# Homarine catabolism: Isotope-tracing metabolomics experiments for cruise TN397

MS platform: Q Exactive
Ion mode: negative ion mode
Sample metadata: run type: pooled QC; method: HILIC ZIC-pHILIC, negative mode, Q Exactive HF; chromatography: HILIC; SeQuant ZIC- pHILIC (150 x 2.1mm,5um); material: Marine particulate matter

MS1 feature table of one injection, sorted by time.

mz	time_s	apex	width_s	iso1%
192.0889	389	5.4e4	24	-
123.0303	389	4.5e4	9	-
61.0270	390	8.7e4	8	-
61.0174	392	5.8e5	5	-
61.0012	392	4.2e5	8	-
98.9657	392	3.5e5	15	-
141.0297	392	6.0e4	16	-
96.0444	392	6.3e4	8	-
61.0359	393	1.1e5	8	-
61.0043	393	9.9e4	37	-
111.0190	394	4.9e5	18	-
243.0624	394	3.4e5	20	-
164.0823	395	1.3e5	5	-
119.0347	395	1.3e5	5	-
117.0191	395	1.0e5	5	-
230.1049	395	8.7e4	9	-
196.0626	395	8.3e4	29	-
228.0889	395	7.9e4	10	-
93.0276	395	7.2e4	12	-
149.0348	395	7.1e4	6	-
177.0412	395	6.7e4	8	-
218.1048	395	6.7e4	8	-
237.0893	395	6.0e4	7	-
226.9812	395	5.1e4	14	-
214.0801	396	8.5e4	23	-
141.0007	396	8.1e4	51	-
279.0395	396	5.3e4	11	-
61.0166	397	5.9e5	8	-
213.0737	397	7.9e4	7	-
139.9372	397	5.4e4	31	-
109.9410	398	4.9e4	26	-
306.0584	400	1.1e5	15	-
235.9536	401	6.3e4	27	-
95.9750	402	8.2e4	148	-
99.0553	402	5.1e4	6	-
185.9493	402	4.3e4	8	-
89.0233	403	3.1e5	8	-
61.0271	403	7.7e4	13	-
117.0197	403	5.9e4	9	-
114.9353	404	8.2e4	38	-
